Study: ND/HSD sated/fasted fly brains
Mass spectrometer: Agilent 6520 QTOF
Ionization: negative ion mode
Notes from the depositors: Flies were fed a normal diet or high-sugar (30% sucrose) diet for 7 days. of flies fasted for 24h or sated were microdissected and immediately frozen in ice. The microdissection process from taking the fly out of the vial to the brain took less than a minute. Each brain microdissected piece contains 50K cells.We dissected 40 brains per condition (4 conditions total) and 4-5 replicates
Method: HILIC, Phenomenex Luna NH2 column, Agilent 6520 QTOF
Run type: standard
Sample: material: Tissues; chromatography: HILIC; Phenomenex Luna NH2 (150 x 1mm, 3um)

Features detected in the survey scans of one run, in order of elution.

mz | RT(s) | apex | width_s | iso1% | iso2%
462.940 | 1133 | 1.1e3 | 7 | - | -
186.979 | 1133 | 1.0e3 | 6 | - | -
112.941 | 1133 | 7.3e2 | 4 | - | -
417.944 | 1133 | 6.1e2 | 6 | - | -
111.014 | 1134 | 1.4e3 | 6 | - | -
187.102 | 1134 | 6.3e2 | 12 | - | -
255.239 | 1135 | 1.1e3 | 6 | - | -
335.911 | 1135 | 9.8e2 | 9 | - | -
522.904 | 1135 | 6.7e2 | 7 | 50 | -
436.954 | 1136 | 1.3e3 | 17 | - | -
181.000 | 1136 | 1.2e3 | 10 | - | -
74.031 | 1136 | 1.1e3 | 9 | - | -
272.889 | 1136 | 8.9e2 | 9 | - | -
274.889 | 1136 | 7.7e2 | 10 | - | -
59.020 | 1136 | 7.5e2 | 7 | - | -
426.919 | 1137 | 1.4e3 | 6 | - | -
273.030 | 1137 | 1.2e3 | 5 | - | -
470.928 | 1137 | 1.1e3 | 13 | 37 | -
240.014 | 1137 | 8.7e2 | 8 | - | -
197.963 | 1137 | 7.3e2 | 13 | - | -
99.015 | 1137 | 7.0e2 | 11 | - | -
136.030 | 1137 | 6.4e2 | 11 | - | -
330.925 | 1137 | 6.3e2 | 6 | - | -
496.925 | 1138 | 1.5e3 | 11 | 36 | -
116.970 | 1138 | 1.2e3 | 10 | - | -
278.047 | 1138 | 9.0e2 | 9 | - | -
150.941 | 1138 | 8.9e2 | 13 | - | -
574.899 | 1138 | 6.9e2 | 12 | - | -
318.988 | 1139 | 1.8e3 | 10 | - | -
159.019 | 1139 | 1.3e3 | 9 | - | -
278.042 | 1139 | 1.0e3 | 11 | - | -
255.242 | 1139 | 1.0e3 | 5 | - | -
417.952 | 1139 | 9.1e2 | 13 | - | -
490.949 | 1139 | 8.2e2 | 6 | - | -
176.053 | 1139 | 7.3e2 | 12 | - | -
435.958 | 1139 | 7.0e2 | 14 | - | -
283.268 | 1139 | 6.6e2 | 37 | - | -
137.943 | 1139 | 6.2e2 | 13 | - | -
418.947 | 1140 | 1.8e3 | 16 | 34 | -
522.913 | 1140 | 8.2e2 | 8 | - | -
436.961 | 1141 | 1.3e3 | 8 | - | -
177.047 | 1141 | 8.3e2 | 11 | - | -
588.959 | 1142 | 1.1e3 | 18 | - | -
463.102 | 1143 | 1.8e3 | 4 | - | -
252.962 | 1143 | 1.6e3 | 9 | - | -
156.950 | 1143 | 1.4e3 | 6 | - | -
438.986 | 1144 | 1.9e3 | 10 | - | -
390.001 | 1144 | 1.5e3 | 5 | - | -
234.926 | 1144 | 1.0e3 | 8 | - | -
312.022 | 1144 | 8.7e2 | 6 | - | -
448.000 | 1145 | 9.5e2 | 10 | - | -
395.010 | 1145 | 9.4e2 | 7 | - | -
405.945 | 1145 | 8.0e2 | 16 | - | -
332.992 | 1146 | 1.7e3 | 9 | - | -
410.974 | 1146 | 1.6e3 | 11 | - | -
380.977 | 1146 | 1.6e3 | 10 | - | -
290.943 | 1146 | 1.3e3 | 7 | - | -
253.015 | 1146 | 1.1e3 | 7 | - | -
354.961 | 1146 | 9.4e2 | 12 | - | -
193.042 | 1146 | 8.9e2 | 15 | - | -
208.961 | 1146 | 7.2e2 | 11 | - | -
409.014 | 1147 | 1.4e3 | 4 | - | -
412.931 | 1147 | 1.3e3 | 15 | - | -
250.985 | 1147 | 1.2e3 | 10 | - | -
346.993 | 1147 | 1.0e3 | 10 | - | -
333.956 | 1147 | 9.8e2 | 6 | - | -
968.001 | 1147 | 9.0e2 | 101 | - | -
255.238 | 1147 | 7.9e2 | 7 | - | -
256.971 | 1147 | 7.6e2 | 6 | - | -
272.967 | 1147 | 7.1e2 | 12 | - | -
163.027 | 1147 | 7.0e2 | 5 | - | -
683.032 | 1147 | 6.7e2 | 9 | - | -
585.074 | 1148 | 1.7e3 | 13 | - | -
332.987 | 1148 | 1.5e3 | 10 | - | -
480.982 | 1148 | 1.3e3 | 7 | - | -
403.995 | 1148 | 1.2e3 | 10 | - | -
276.980 | 1148 | 7.1e2 | 9 | - | -
625.023 | 1148 | 7.0e2 | 9 | - | -
610.982 | 1148 | 6.9e2 | 8 | - | -
176.047 | 1148 | 6.3e2 | 7 | - | -
546.943 | 1148 | 6.2e2 | 7 | - | -
466.936 | 1149 | 1.6e3 | 13 | - | -
475.026 | 1149 | 1.4e3 | 11 | - | -
680.111 | 1149 | 9.9e2 | 24 | - | -
498.996 | 1150 | 1.8e3 | 11 | - | -
514.955 | 1150 | 1.6e3 | 9 | - | -
495.059 | 1150 | 1.5e3 | 11 | - | -
410.964 | 1150 | 1.5e3 | 12 | - | -
308.980 | 1150 | 1.2e3 | 10 | - | -
351.008 | 1150 | 9.5e2 | 11 | - | -
713.043 | 1150 | 9.4e2 | 11 | - | -
568.979 | 1150 | 8.8e2 | 8 | - | -
525.942 | 1150 | 8.5e2 | 10 | - | -
508.919 | 1150 | 8.0e2 | 16 | - | -
620.042 | 1150 | 7.6e2 | 8 | - | -
493.962 | 1150 | 7.1e2 | 5 | - | -
420.993 | 1150 | 6.5e2 | 9 | - | -
472.990 | 1151 | 1.4e3 | 7 | - | -
544.063 | 1151 | 1.4e3 | 11 | - | -
223.001 | 1151 | 1.3e3 | 6 | - | -
532.967 | 1151 | 1.2e3 | 9 | - | -
564.046 | 1151 | 1.1e3 | 10 | - | -
691.977 | 1151 | 1.1e3 | 45 | - | -
544.968 | 1151 | 1.0e3 | 6 | - | -
983.997 | 1151 | 9.7e2 | 130 | - | -
831.068 | 1151 | 7.8e2 | 8 | - | -
1034.989 | 1151 | 7.6e2 | 81 | - | -
632.970 | 1151 | 7.4e2 | 12 | - | -
628.962 | 1151 | 7.4e2 | 9 | - | -
281.003 | 1151 | 7.2e2 | 11 | - | -
801.059 | 1151 | 6.4e2 | 11 | - | -
551.080 | 1152 | 1.7e3 | 7 | - | -
522.974 | 1152 | 1.6e3 | 8 | - | -
602.973 | 1152 | 1.4e3 | 5 | - | -
509.018 | 1152 | 9.9e2 | 15 | - | -
604.934 | 1152 | 9.4e2 | 7 | - | -
301.978 | 1152 | 6.8e2 | 7 | - | -
345.985 | 1152 | 6.4e2 | 7 | - | -
609.022 | 1153 | 1.8e3 | 11 | 31 | -
440.974 | 1153 | 1.7e3 | 15 | - | -
617.017 | 1153 | 1.6e3 | 10 | - | -
190.974 | 1153 | 1.4e3 | 12 | - | -
421.968 | 1153 | 1.2e3 | 12 | - | -
464.972 | 1153 | 1.1e3 | 12 | - | -
593.022 | 1153 | 8.7e2 | 8 | - | -
318.979 | 1153 | 8.4e2 | 10 | - | -
354.956 | 1153 | 6.9e2 | 14 | - | -
150.936 | 1153 | 6.5e2 | 12 | - | -
333.950 | 1153 | 6.2e2 | 7 | - | -
555.079 | 1154 | 1.6e3 | 6 | - | -
467.039 | 1154 | 1.5e3 | 11 | - | -
157.123 | 1154 | 1.3e3 | 60 | - | -
714.128 | 1154 | 7.7e2 | 18 | - | -
346.990 | 1154 | 7.4e2 | 8 | - | -
493.954 | 1154 | 7.3e2 | 7 | - | -
501.937 | 1154 | 7.2e2 | 16 | - | -
522.967 | 1155 | 1.9e3 | 10 | - | -
601.048 | 1155 | 1.7e3 | 10 | - | -
129.020 | 1155 | 1.3e3 | 11 | - | -
374.001 | 1155 | 1.2e3 | 10 | - | -
596.929 | 1155 | 1.1e3 | 10 | - | -
116.961 | 1155 | 9.2e2 | 6 | - | -
538.955 | 1155 | 7.4e2 | 4 | - | -
132.935 | 1155 | 6.4e2 | 8 | - | -
470.979 | 1156 | 1.3e3 | 11 | - | -
235.992 | 1156 | 1.2e3 | 16 | - | -
451.976 | 1156 | 9.9e2 | 8 | - | -
570.936 | 1156 | 9.4e2 | 16 | - | -
604.918 | 1156 | 9.0e2 | 9 | - | -
276.976 | 1156 | 8.6e2 | 10 | - | -
111.009 | 1156 | 8.4e2 | 11 | - | -
494.939 | 1156 | 7.5e2 | 8 | - | -
531.954 | 1156 | 6.5e2 | 10 | - | -
387.983 | 1157 | 1.6e3 | 9 | - | -
160.963 | 1157 | 1.5e3 | 13 | - | -
664.118 | 1157 | 1.4e3 | 16 | - | -
466.944 | 1157 | 1.3e3 | 20 | - | -
163.025 | 1157 | 6.6e2 | 14 | - | -
511.954 | 1157 | 6.3e2 | 8 | - | -
387.988 | 1158 | 1.6e3 | 10 | - | -
267.034 | 1158 | 1.3e3 | 18 | - | -
448.981 | 1158 | 1.1e3 | 8 | - | -
434.962 | 1158 | 1.0e3 | 12 | - | -
309.992 | 1159 | 1.4e3 | 21 | - | -
329.030 | 1159 | 1.3e3 | 16 | - | -
720.105 | 1159 | 1.3e3 | 15 | 37 | -
498.043 | 1159 | 7.0e2 | 9 | - | -
116.965 | 1160 | 1.6e3 | 6 | - | -
406.976 | 1160 | 1.5e3 | 18 | 29 | -
223.044 | 1160 | 1.2e3 | 19 | - | -
510.958 | 1160 | 7.8e2 | 4 | - | -
682.127 | 1160 | 6.2e2 | 16 | - | -
194.931 | 1161 | 1.5e3 | 8 | - | -
348.559 | 1161 | 1.2e3 | 14 | - | -
452.878 | 1161 | 1.2e3 | 13 | - | -
103.005 | 1161 | 1.2e3 | 14 | - | -
736.078 | 1161 | 7.7e2 | 19 | - | -
807.992 | 1161 | 6.5e2 | 57 | - | -
175.943 | 1161 | 6.5e2 | 6 | - | -
1031.979 | 1161 | 6.1e2 | 30 | - | -
233.925 | 1162 | 1.6e3 | 14 | - | -
389.968 | 1162 | 1.5e3 | 18 | - | -
176.933 | 1162 | 1.4e3 | 21 | - | -
304.981 | 1162 | 8.9e2 | 6 | - | -
253.915 | 1163 | 1.9e3 | 10 | - | -
118.943 | 1163 | 1.7e3 | 8 | - | -
234.921 | 1163 | 1.6e3 | 13 | - | -
290.871 | 1163 | 1.5e3 | 11 | - | -
356.889 | 1163 | 1.3e3 | 8 | - | -
312.987 | 1163 | 1.1e3 | 6 | - | -
311.992 | 1163 | 1.0e3 | 15 | - | -
664.111 | 1163 | 1.0e3 | 11 | - | -
349.902 | 1163 | 9.7e2 | 8 | - | -
196.907 | 1163 | 9.0e2 | 11 | - | -
350.903 | 1164 | 1.2e3 | 13 | - | -
518.851 | 1164 | 1.2e3 | 15 | 46 | 49
350.839 | 1164 | 9.9e2 | 8 | - | -
178.983 | 1164 | 9.4e2 | 12 | - | -
296.924 | 1164 | 8.6e2 | 9 | - | -
137.936 | 1164 | 6.6e2 | 24 | - | -
134.921 | 1164 | 6.4e2 | 4 | - | -
138.939 | 1164 | 6.2e2 | 16 | - | -
331.893 | 1164 | 6.2e2 | 12 | - | -
440.872 | 1165 | 1.5e3 | 16 | - | -
395.868 | 1165 | 1.3e3 | 11 | - | -
397.864 | 1165 | 1.2e3 | 13 | - | -
350.897 | 1165 | 1.2e3 | 8 | - | -
412.824 | 1165 | 1.1e3 | 8 | - | -
160.965 | 1165 | 8.9e2 | 6 | - | -
578.820 | 1165 | 8.1e2 | 8 | 51 | -
430.838 | 1165 | 8.0e2 | 10 | - | -
500.840 | 1165 | 7.4e2 | 13 | - | -
353.860 | 1165 | 6.1e2 | 8 | - | -
408.870 | 1166 | 1.5e3 | 13 | - | -
257.926 | 1166 | 1.5e3 | 17 | - | -
293.892 | 1166 | 1.4e3 | 16 | - | -
300.960 | 1166 | 1.4e3 | 6 | - | -
294.890 | 1166 | 1.4e3 | 14 | - | -
398.865 | 1166 | 1.2e3 | 13 | - | -
578.814 | 1166 | 1.2e3 | 13 | 34 | -
456.833 | 1166 | 8.3e2 | 12 | - | -
192.904 | 1166 | 7.6e2 | 30 | - | -
474.843 | 1167 | 1.9e3 | 14 | - | -
338.899 | 1167 | 1.3e3 | 15 | - | -
270.952 | 1167 | 1.3e3 | 8 | - | -
398.861 | 1167 | 8.7e2 | 8 | - | -
186.975 | 1167 | 7.6e2 | 16 | - | -
332.896 | 1167 | 7.4e2 | 15 | - | -
486.852 | 1167 | 7.0e2 | 8 | - | -
318.891 | 1167 | 6.7e2 | 8 | - | -
98.954 | 1167 | 6.4e2 | 27 | - | -
176.979 | 1167 | 6.3e2 | 8 | - | -
470.901 | 1168 | 1.6e3 | 7 | - | -
534.811 | 1168 | 1.3e3 | 8 | 43 | -
414.873 | 1168 | 1.1e3 | 7 | - | -
197.959 | 1168 | 1.1e3 | 7 | - | -
548.876 | 1168 | 8.7e2 | 6 | - | -
285.098 | 1168 | 8.3e2 | 26 | - | -
475.840 | 1168 | 8.0e2 | 15 | - | -
476.844 | 1168 | 6.7e2 | 9 | - | -
367.927 | 1169 | 1.5e3 | 7 | - | -
73.031 | 1169 | 1.4e3 | 8 | - | -
255.233 | 1169 | 1.2e3 | 25 | - | -
448.985 | 1169 | 1.0e3 | 8 | - | -
171.135 | 1169 | 8.3e2 | 14 | - | -
392.937 | 1169 | 8.2e2 | 6 | - | -
272.882 | 1169 | 6.7e2 | 9 | - | -
163.026 | 1169 | 6.6e2 | 8 | - | -
1044.081 | 1169 | 6.3e2 | 12 | - | -
161.010 | 1170 | 1.6e3 | 6 | - | -
274.883 | 1170 | 1.0e3 | 5 | - | -
371.004 | 1170 | 7.1e2 | 7 | - | -
134.970 | 1170 | 6.4e2 | 13 | - | -
387.969 | 1171 | 1.2e3 | 4 | - | -
462.946 | 1171 | 6.8e2 | 11 | - | -
828.114 | 1172 | 1.4e3 | 14 | 37 | -
793.134 | 1172 | 1.2e3 | 13 | - | -
814.123 | 1172 | 9.5e2 | 8 | 63 | -
844.085 | 1173 | 1.7e3 | 13 | 35 | -
806.636 | 1173 | 1.1e3 | 7 | - | -
887.124 | 1173 | 6.2e2 | 9 | - | -
828.108 | 1174 | 1.6e3 | 9 | - | -
482.546 | 1174 | 1.2e3 | 9 | 53 | -
533.074 | 1174 | 1.1e3 | 9 | - | -
863.124 | 1174 | 1.0e3 | 10 | 60 | -
478.554 | 1174 | 1.0e3 | 11 | 50 | -
306.988 | 1175 | 1.5e3 | 10 | - | -
791.141 | 1175 | 9.0e2 | 13 | - | -
810.139 | 1175 | 7.7e2 | 10 | - | -
443.562 | 1175 | 7.3e2 | 12 | - | -
606.084 | 1176 | 1.8e3 | 10 | - | -
518.068 | 1176 | 1.7e3 | 9 | - | -
576.076 | 1176 | 1.5e3 | 11 | - | -
802.158 | 1176 | 1.4e3 | 8 | - | -
437.086 | 1176 | 1.2e3 | 12 | - | -
313.972 | 1176 | 9.9e2 | 18 | - | -
349.063 | 1176 | 9.1e2 | 9 | - | -
478.549 | 1176 | 8.9e2 | 9 | - | -
940.105 | 1176 | 8.2e2 | 4 | - | -
561.975 | 1177 | 1.4e3 | 10 | - | -
439.053 | 1177 | 1.4e3 | 9 | - | -
1191.151 | 1177 | 1.0e3 | 9 | 58 | -
1175.171 | 1177 | 8.7e2 | 10 | 61 | -
194.903 | 1177 | 8.6e2 | 8 | - | -
1146.230 | 1177 | 8.1e2 | 7 | 44 | -
505.008 | 1177 | 6.7e2 | 8 | - | -
432.017 | 1177 | 6.4e2 | 4 | - | -
753.080 | 1178 | 1.8e3 | 8 | 28 | -
636.095 | 1178 | 1.3e3 | 11 | - | -
520.027 | 1178 | 8.4e2 | 12 | - | -
150.978 | 1178 | 8.1e2 | 11 | - | -
449.025 | 1178 | 7.7e2 | 8 | - | -
505.982 | 1178 | 7.5e2 | 6 | - | -
587.974 | 1178 | 7.4e2 | 9 | - | -
521.955 | 1178 | 6.4e2 | 14 | - | -
605.986 | 1179 | 1.1e3 | 10 | - | -
638.144 | 1179 | 1.1e3 | 10 | - | -
565.957 | 1179 | 1.0e3 | 8 | - | -
509.994 | 1179 | 8.7e2 | 10 | - | -
657.963 | 1179 | 8.4e2 | 10 | - | -
730.120 | 1179 | 6.8e2 | 7 | - | -
701.106 | 1179 | 6.6e2 | 6 | - | -
565.947 | 1180 | 9.8e2 | 12 | 39 | -
732.075 | 1180 | 9.1e2 | 8 | - | -
454.099 | 1180 | 8.6e2 | 11 | - | -
192.989 | 1180 | 8.2e2 | 11 | - | -
521.961 | 1180 | 7.4e2 | 7 | - | -
707.133 | 1180 | 7.3e2 | 7 | - | -
800.142 | 1180 | 6.8e2 | 10 | - | -
369.039 | 1181 | 1.4e3 | 10 | - | -
481.988 | 1182 | 1.1e3 | 6 | - | -
200.987 | 1182 | 9.1e2 | 6 | - | -
540.058 | 1182 | 6.4e2 | 15 | - | -
904.105 | 1183 | 8.2e2 | 9 | - | -
78.960 | 1183 | 7.1e2 | 25 | - | -
563.976 | 1183 | 6.1e2 | 9 | - | -
534.063 | 1184 | 1.1e3 | 9 | - | -
338.892 | 1184 | 9.0e2 | 9 | - | -
350.852 | 1184 | 6.6e2 | 17 | - | -
256.896 | 1186 | 8.8e2 | 18 | - | -
260.916 | 1187 | 6.9e2 | 7 | - | -
175.947 | 1187 | 6.5e2 | 7 | - | -
252.922 | 1188 | 1.5e3 | 16 | - | -
143.011 | 1188 | 8.9e2 | 13 | - | -
196.928 | 1189 | 9.1e2 | 11 | - | -
329.030 | 1189 | 8.9e2 | 29 | - | -
312.892 | 1190 | 1.2e3 | 7 | - | -
272.876 | 1190 | 1.1e3 | 14 | - | -
284.980 | 1190 | 8.6e2 | 8 | - | -
353.027 | 1192 | 1.5e3 | 13 | - | -
369.002 | 1192 | 1.0e3 | 6 | - | -
364.981 | 1192 | 7.6e2 | 19 | - | -
334.872 | 1192 | 6.2e2 | 28 | - | -
202.975 | 1193 | 1.7e3 | 17 | - | -
175.950 | 1193 | 6.3e2 | 17 | - | -
360.965 | 1195 | 7.7e2 | 14 | - | -
376.938 | 1195 | 7.5e2 | 17 | - | -
372.858 | 1195 | 6.8e2 | 14 | - | -
254.957 | 1197 | 6.7e2 | 21 | - | -
150.936 | 1198 | 1.0e3 | 76 | - | -
152.930 | 1199 | 7.4e2 | 13 | - | -
198.953 | 1200 | 6.5e2 | 13 | - | -
283.265 | 1201 | 6.1e2 | 22 | - | -
329.030 | 1202 | 9.3e2 | 56 | - | -
212.908 | 1203 | 6.3e2 | 12 | - | -
194.940 | 1204 | 1.9e3 | 16 | - | -
248.972 | 1204 | 8.8e2 | 15 | - | -
374.857 | 1204 | 7.5e2 | 32 | - | -
235.917 | 1204 | 6.1e2 | 20 | - | -
330.901 | 1205 | 1.1e3 | 16 | - | -
192.901 | 1205 | 9.2e2 | 11 | - | -
59.015 | 1205 | 7.6e2 | 41 | - | -
260.921 | 1205 | 6.5e2 | 9 | - | -
416.269 | 1205 | 6.2e2 | 19 | - | -
335.899 | 1206 | 1.6e3 | 9 | - | -
254.908 | 1206 | 8.4e2 | 43 | - | -
171.141 | 1206 | 7.7e2 | 13 | - | -
252.925 | 1208 | 1.6e3 | 73 | - | -
138.936 | 1208 | 7.3e2 | 36 | - | -
313.890 | 1208 | 6.6e2 | 7 | - | -
198.957 | 1209 | 7.0e2 | 13 | - | -
210.915 | 1210 | 1.8e3 | 24 | - | -
390.866 | 1210 | 1.2e3 | 41 | - | -
176.045 | 1210 | 8.9e2 | 39 | - | -
462.943 | 1210 | 8.7e2 | 37 | - | -
134.972 | 1211 | 8.2e2 | 41 | - | -
176.978 | 1211 | 6.4e2 | 13 | - | -
138.939 | 1212 | 8.7e2 | 21 | - | -
94.981 | 1212 | 7.5e2 | 38 | - | -
114.927 | 1212 | 7.2e2 | 32 | - | -
270.881 | 1213 | 1.4e3 | 18 | - | -
326.958 | 1213 | 8.8e2 | 12 | - | -
439.875 | 1213 | 7.7e2 | 27 | - | -
395.866 | 1214 | 1.3e3 | 13 | - | -
143.108 | 1214 | 7.5e2 | 8 | - | -
311.903 | 1215 | 6.2e2 | 12 | - | -
311.900 | 1216 | 7.0e2 | 18 | - | -
285.048 | 1216 | 6.4e2 | 32 | - | -
198.953 | 1217 | 7.9e2 | 8 | - | -
208.933 | 1217 | 7.1e2 | 12 | - | -
506.816 | 1217 | 6.3e2 | 10 | - | -
416.871 | 1217 | 6.2e2 | 38 | - | -
490.800 | 1218 | 6.3e2 | 26 | - | -
428.835 | 1219 | 1.3e3 | 8 | 39 | 97
181.015 | 1219 | 1.2e3 | 11 | - | -
611.146 | 1219 | 7.2e2 | 13 | - | -
414.870 | 1220 | 1.5e3 | 7 | - | -
192.907 | 1220 | 1.4e3 | 15 | - | -
116.929 | 1220 | 1.3e3 | 11 | - | -
428.841 | 1220 | 9.4e2 | 9 | - | -
416.957 | 1220 | 7.8e2 | 7 | - | -
270.883 | 1221 | 1.6e3 | 11 | - | -
535.809 | 1221 | 1.2e3 | 30 | - | -
358.879 | 1221 | 8.1e2 | 33 | - | -
176.981 | 1221 | 7.1e2 | 46 | - | -
494.937 | 1221 | 6.2e2 | 22 | - | -
273.882 | 1222 | 1.3e3 | 12 | - | -
440.874 | 1222 | 1.3e3 | 20 | - | -
259.921 | 1222 | 1.0e3 | 43 | - | -
176.895 | 1222 | 8.8e2 | 12 | - | -
